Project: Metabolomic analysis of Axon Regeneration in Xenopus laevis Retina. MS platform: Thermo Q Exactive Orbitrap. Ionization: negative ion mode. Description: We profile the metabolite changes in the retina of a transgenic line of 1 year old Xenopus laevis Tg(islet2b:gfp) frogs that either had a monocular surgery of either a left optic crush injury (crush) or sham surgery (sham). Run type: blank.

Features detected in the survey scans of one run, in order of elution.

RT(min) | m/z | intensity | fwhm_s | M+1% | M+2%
8.17 | 87.6857 | 3.2e2 | 17 | - | -
8.19 | 87.6829 | 8.6e2 | 13 | - | -
8.24 | 160.8410 | 5.7e4 | 6 | - | -
8.27 | 134.8646 | 3.1e4 | 8 | - | -
8.29 | 789.1009 | 7.7e2 | 9 | - | -
8.29 | 296.9813 | 4.7e2 | 14 | - | -
8.35 | 155.8731 | 3.8e4 | 13 | - | -
8.37 | 134.8645 | 3.7e4 | 14 | - | -
8.37 | 204.9434 | 1.2e4 | 16 | - | -
8.37 | 158.9775 | 1.1e4 | 14 | - | -
8.37 | 258.9157 | 1.1e4 | 16 | - | -
8.37 | 146.9375 | 1.1e4 | 5 | - | -
8.37 | 126.8798 | 6.5e3 | 8 | - | -
8.37 | 187.8602 | 6.4e3 | 16 | - | -
8.37 | 146.9648 | 5.0e3 | 13 | - | -
8.37 | 257.9188 | 4.9e3 | 16 | - | -
8.37 | 137.0080 | 4.8e3 | 8 | - | -
8.37 | 242.9431 | 4.7e3 | 14 | - | -
8.37 | 248.8867 | 4.4e3 | 17 | - | -
8.37 | 188.9710 | 4.2e3 | 17 | - | -
8.37 | 136.9086 | 3.6e3 | 16 | - | -
8.37 | 169.8730 | 3.3e3 | 14 | - | -
8.37 | 128.8768 | 3.2e3 | 11 | - | -
8.37 | 145.9406 | 3.1e3 | 9 | - | -
8.37 | 164.9465 | 3.1e3 | 9 | - | -
8.37 | 226.9655 | 3.0e3 | 16 | - | -
8.37 | 326.9031 | 3.0e3 | 17 | - | -
8.37 | 272.9315 | 2.4e3 | 16 | - | -
8.37 | 160.9532 | 2.3e3 | 17 | - | -
8.37 | 264.9342 | 2.3e3 | 13 | - | -
8.37 | 164.9560 | 2.0e3 | 14 | - | -
8.37 | 170.8323 | 1.8e3 | 16 | - | -
8.37 | 332.9218 | 1.4e3 | 12 | - | -
8.37 | 166.9234 | 1.2e3 | 20 | - | -
8.37 | 232.9143 | 1.1e3 | 14 | - | -
8.37 | 206.9439 | 1.1e3 | 20 | - | -
8.37 | 216.9367 | 1.1e3 | 9 | - | -
8.37 | 394.8905 | 9.6e2 | 17 | - | -
8.37 | 398.9506 | 8.6e2 | 41 | - | -
8.37 | 116.9273 | 8.6e2 | 20 | - | -
8.37 | 231.9312 | 7.0e2 | 14 | - | -
8.37 | 175.9586 | 6.9e2 | 23 | - | -
8.37 | 326.8297 | 6.8e2 | 14 | - | -
8.37 | 261.9057 | 6.3e2 | 13 | - | -
8.37 | 315.8773 | 6.0e2 | 16 | - | -
8.37 | 215.8679 | 5.0e2 | 14 | - | -
8.37 | 214.1344 | 4.8e2 | 20 | - | -
8.40 | 190.9277 | 4.3e4 | 14 | 3 | 4
8.40 | 80.9735 | 1.5e4 | 8 | - | -
8.40 | 189.8572 | 3.8e3 | 9 | - | -
8.40 | 184.8857 | 3.8e3 | 16 | - | -
8.40 | 194.9146 | 2.7e3 | 19 | - | -
8.40 | 421.2264 | 1.8e3 | 20 | - | -
8.40 | 316.8743 | 1.6e3 | 17 | - | -
8.40 | 250.8839 | 1.5e3 | 16 | - | -
8.40 | 178.9764 | 1.2e3 | 22 | - | -
8.40 | 87.6802 | 9.5e2 | 14 | - | -
8.40 | 126.9346 | 7.9e2 | 16 | - | -
8.40 | 789.1634 | 6.0e2 | 19 | - | -
8.40 | 221.8519 | 4.6e2 | 11 | - | -
8.40 | 107.9549 | 4.5e2 | 11 | - | -
8.40 | 217.8650 | 3.5e2 | 13 | - | -
8.42 | 82.9527 | 5.8e3 | 6 | - | -
8.42 | 84.9498 | 2.1e3 | 8 | - | -
8.42 | 325.8329 | 8.0e2 | 11 | - | -
8.42 | 87.6800 | 7.4e2 | 28 | - | -
8.42 | 127.8961 | 4.5e2 | 16 | - | -
8.42 | 130.9563 | 4.4e2 | 23 | - | -
8.42 | 219.8548 | 4.4e2 | 20 | - | -
8.42 | 366.8688 | 4.2e2 | 9 | - | -
8.45 | 80.9735 | 2.8e4 | 5 | - | -
8.45 | 105.0180 | 1.5e4 | 11 | 4 | -
8.45 | 82.9705 | 1.0e4 | 6 | - | -
8.45 | 93.0066 | 3.2e3 | 8 | - | -
8.45 | 107.9925 | 2.5e3 | 13 | - | -
8.45 | 91.0025 | 1.7e3 | 6 | - | -
8.45 | 92.9267 | 1.5e3 | 8 | - | -
8.47 | 170.8699 | 2.3e4 | 13 | - | -
8.47 | 174.9552 | 2.0e4 | 14 | - | -
8.47 | 180.9722 | 1.9e4 | 8 | - | -
8.47 | 172.8669 | 1.5e4 | 13 | - | -
8.47 | 158.8457 | 7.6e3 | 13 | - | -
8.47 | 128.9584 | 6.9e3 | 16 | - | -
8.47 | 127.0001 | 6.8e3 | 11 | - | -
8.47 | 182.8958 | 4.6e3 | 16 | - | -
8.47 | 203.9465 | 4.3e3 | 14 | - | -
8.47 | 170.9433 | 4.1e3 | 16 | - | -
8.47 | 172.9932 | 3.2e3 | 14 | - | -
8.47 | 174.8640 | 2.7e3 | 17 | - | -
8.47 | 244.8065 | 2.4e3 | 11 | - | -
8.47 | 119.9457 | 2.3e3 | 8 | - | -
8.47 | 186.8827 | 2.2e3 | 19 | - | -
8.47 | 247.8898 | 2.1e3 | 16 | - | -
8.47 | 181.8990 | 2.0e3 | 13 | - | -
8.47 | 142.9740 | 2.0e3 | 19 | - | -
8.47 | 192.9281 | 1.8e3 | 11 | - | -
8.47 | 298.9428 | 1.6e3 | 14 | - | -
8.47 | 330.9634 | 1.4e3 | 17 | - | -
8.47 | 218.9591 | 1.3e3 | 14 | - | -
8.47 | 232.9345 | 7.8e2 | 11 | - | -
